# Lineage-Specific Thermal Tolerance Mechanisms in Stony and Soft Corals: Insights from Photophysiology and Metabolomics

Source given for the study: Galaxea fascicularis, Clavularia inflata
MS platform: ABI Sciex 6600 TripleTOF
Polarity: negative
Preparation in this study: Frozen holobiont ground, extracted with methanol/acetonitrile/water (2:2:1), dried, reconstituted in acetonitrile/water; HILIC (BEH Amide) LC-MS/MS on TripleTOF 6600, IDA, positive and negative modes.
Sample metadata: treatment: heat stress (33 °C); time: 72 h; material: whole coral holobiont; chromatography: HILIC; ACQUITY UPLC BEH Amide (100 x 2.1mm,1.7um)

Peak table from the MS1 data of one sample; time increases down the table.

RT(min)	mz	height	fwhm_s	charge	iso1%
4.92	71.014	5.0e6	5	1	8
4.92	122.036	2.1e6	59	-	-
4.92	327.093	6.2e5	5	-	-
4.92	225.026	6.0e5	7	-	-
4.93	75.009	6.0e6	8	-	-
4.93	98.025	3.8e6	92	-	-
4.94	233.114	1.5e6	4	-	-
4.94	541.174	5.5e5	3	-	-
4.95	79.030	5.3e6	7	-	-
4.95	211.098	4.0e6	3	1	11
4.95	167.108	3.1e6	3	-	-
4.95	103.015	1.9e6	7	-	-
4.95	382.097	7.8e5	5	1	34
4.95	458.083	7.3e5	5	-	-
4.96	91.030	8.9e6	15	-	-
4.96	442.106	1.2e6	5	1	40
4.96	215.129	6.2e5	4	-	-
4.97	367.105	6.5e6	8	1	16
4.97	93.009	6.5e6	32	-	-
4.97	366.109	1.6e6	7	-	-
4.97	116.035	1.6e6	12	-	-
4.97	126.020	6.4e5	60	-	-
4.98	146.046	6.2e6	13	-	-
4.98	108.020	3.6e6	5	-	-
4.98	163.062	5.2e5	23	-	-
4.99	156.030	3.8e6	13	-	-
4.99	303.156	6.7e5	3	-	-
4.99	269.063	5.8e5	6	-	-
4.99	371.131	5.2e5	5	-	-
5.00	176.056	8.8e6	3	1	6
5.00	101.024	5.2e6	4	-	-
5.00	286.078	3.1e6	5	1	23
5.00	302.056	1.5e6	6	-	-
5.00	243.992	1.2e6	9	-	-
5.00	116.072	1.0e6	10	-	-
5.00	444.068	9.7e5	6	1	29
5.00	179.056	8.4e5	10	-	-
5.00	324.130	5.9e5	3	-	-
5.00	428.090	5.7e5	7	1	31
5.00	368.081	5.2e5	7	-	-
5.02	667.140	4.4e6	3	1	23
5.02	185.058	6.2e5	58	-	-
5.02	198.026	5.9e5	13	-	-
5.03	294.120	8.9e6	4	1	11
5.03	195.811	2.4e6	5	-	-
5.03	357.115	1.3e6	4	-	-
5.03	99.009	1.2e6	4	-	-
5.03	113.024	1.0e6	16	-	-
5.03	112.040	8.4e5	54	-	-
5.03	482.169	8.1e5	3	-	-
5.03	486.194	5.3e5	3	-	-
5.03	96.960	4.9e5	4	-	-
5.04	253.093	8.2e6	4	1	9
5.04	330.096	4.6e6	3	-	-
5.04	215.033	4.4e6	3	-	-
5.04	289.070	2.6e6	3	-	-
5.04	441.142	2.3e6	3	-	-
5.04	332.093	1.5e6	3	-	-
5.04	217.030	1.3e6	3	-	-
5.04	313.114	8.7e5	5	-	-
5.04	231.028	6.1e5	4	-	-
5.05	145.014	2.2e6	6	-	-
5.05	278.981	5.6e5	6	-	-
5.05	172.026	5.1e5	16	-	-
5.06	301.177	1.6e6	4	-	-
5.06	119.036	1.5e6	32	-	-
5.06	99.009	1.1e6	5	-	-
5.06	227.140	6.4e5	4	-	-
5.06	258.029	6.0e5	5	-	-
5.07	110.036	4.9e6	8	-	-
5.08	162.041	1.9e6	3	-	-
5.08	177.982	6.2e5	3	-	-
5.08	188.021	5.6e5	41	-	-
5.08	290.993	5.1e5	9	-	-
5.09	197.808	2.6e6	5	-	-
5.09	199.805	1.3e6	5	-	-
5.09	419.156	9.2e5	3	-	-
5.09	133.992	7.4e5	3	-	-
5.13	116.929	5.0e6	13	-	-
5.13	167.021	6.3e5	11	-	-
5.13	244.094	5.6e5	3	-	-
5.16	181.072	4.0e6	6	1	7
5.16	168.015	2.2e6	44	-	-
5.16	314.121	2.0e6	5	1	25
5.16	369.121	8.2e5	3	-	-
5.16	304.034	6.6e5	3	-	-
5.16	270.085	5.1e5	9	-	-
5.17	127.051	2.9e6	4	-	-
5.17	115.051	2.5e6	41	-	-
5.17	315.039	2.1e6	4	-	-
5.17	254.112	1.8e6	4	-	-
5.17	330.099	1.7e6	4	1	15
5.17	367.208	1.2e6	3	-	-
5.17	114.056	1.0e6	7	-	-
5.17	99.009	9.8e5	4	-	-
5.17	472.111	7.4e5	4	-	-
5.17	396.124	6.4e5	4	-	-
5.17	427.216	6.1e5	3	-	-
5.17	209.042	6.1e5	4	-	-
5.17	456.132	5.0e5	4	-	-
5.17	272.035	4.9e5	3	-	-
5.19	331.071	3.2e6	3	-	-
5.19	182.032	8.6e5	4	-	-
5.20	168.981	9.9e5	4	-	-
5.22	205.000	2.1e6	39	-	-
5.23	91.030	8.1e6	7	-	-
5.23	213.077	8.3e5	3	-	-
5.23	341.999	6.6e5	21	-	-
5.23	344.039	5.7e5	15	-	-
5.24	301.027	6.6e5	14	1	32
5.24	317.004	6.3e5	17	-	-
5.24	365.032	5.5e5	8	-	-
5.24	326.022	5.2e5	7	-	-
5.25	159.041	4.4e6	4	-	-
5.25	141.031	1.7e6	5	-	-
5.25	199.098	8.8e5	3	-	-
5.25	606.991	5.1e5	8	-	-
5.26	116.929	7.9e6	5	-	-
5.26	194.906	7.6e6	7	-	-
5.26	359.015	2.9e6	23	1	20
5.26	374.992	1.4e6	23	-	-
5.26	195.906	1.2e6	7	-	-
5.26	299.006	9.4e5	24	-	-
5.27	343.037	1.6e6	17	-	-
5.27	154.966	1.6e6	4	-	-
5.27	441.018	7.7e5	14	1	26
5.27	96.960	5.4e5	8	-	-
5.28	144.030	2.1e6	8	-	-
5.28	117.021	1.4e6	40	-	-
5.29	283.029	1.5e6	24	-	-
5.29	183.078	7.8e5	4	-	-
5.30	91.030	8.2e6	3	-	-
5.30	100.004	1.9e6	198	-	-
5.30	222.044	1.5e6	3	-	-
5.30	225.088	6.2e5	3	-	-
5.31	110.036	4.8e6	4	-	-
5.31	407.000	4.0e6	4	1	15
5.31	105.046	1.5e6	192	-	-
5.33	149.995	9.1e6	46	-	-
5.33	134.895	1.3e6	4	-	-
5.33	72.993	1.2e6	53	-	-
5.33	229.108	9.7e5	3	-	-
5.33	155.002	9.4e5	3	-	-
5.33	441.142	6.6e5	3	-	-
5.33	231.028	6.3e5	2	-	-
5.33	265.094	5.1e5	3	-	-
5.33	396.127	5.0e5	7	-	-
5.34	289.070	8.4e6	4	-	-
5.34	311.110	6.9e6	5	1	18
5.34	243.992	5.3e6	8	-	-
5.34	87.020	5.0e6	95	-	-
5.34	251.129	3.1e6	5	1	17
5.34	291.066	3.0e6	4	-	-
5.34	124.052	2.6e6	23	-	-
5.34	122.976	2.0e6	3	-	-
5.34	302.056	1.6e6	8	-	-
5.34	311.122	1.3e6	6	-	-
5.34	105.019	9.4e5	23	-	-
5.34	387.109	8.8e5	6	-	-
5.34	166.048	7.5e5	6	-	-
5.34	469.113	7.4e5	5	-	-
5.34	164.035	6.7e5	45	-	-
5.34	209.042	6.1e5	9	-	-
5.34	160.062	6.1e5	13	-	-
5.34	145.064	5.9e5	5	-	-
5.34	393.114	5.8e5	6	-	-
5.34	244.992	5.2e5	7	-	-
5.34	100.999	4.8e5	10	-	-
5.35	398.167	8.4e6	3	1	16
5.35	295.119	6.3e6	3	1	16
5.35	110.036	5.4e6	5	-	-
5.35	129.019	4.6e6	8	1	5
5.35	112.015	3.8e6	87	-	-
5.35	313.116	2.9e6	3	-	-
5.35	515.179	1.7e6	4	-	-
5.35	174.041	1.5e6	7	-	-
5.35	226.070	1.4e6	8	-	-
5.35	393.100	1.3e6	7	-	-
5.35	316.089	1.3e6	4	-	-
5.35	409.077	1.2e6	8	1	31
5.35	420.136	1.0e6	4	-	-
5.35	207.051	1.0e6	7	-	-
5.35	327.087	9.9e5	6	-	-
5.35	103.004	9.3e5	8	-	-
5.35	296.099	8.8e5	3	-	-
5.35	477.173	8.8e5	3	-	-
5.35	169.062	8.4e5	11	-	-
5.35	500.133	7.8e5	7	-	-
5.35	92.028	6.2e5	5	-	-
5.35	353.018	6.0e5	5	-	-
5.35	394.102	5.8e5	7	-	-
5.35	478.153	5.6e5	5	-	-
5.35	502.138	5.5e5	5	-	-
5.36	91.030	8.3e6	11	-	-
5.36	226.057	8.2e6	11	1	13
5.36	242.035	3.3e6	10	1	9
5.36	103.015	2.1e6	50	-	-
5.36	99.009	1.1e6	13	-	-
5.36	242.043	1.0e6	3	-	-
5.36	415.095	9.7e5	8	1	33
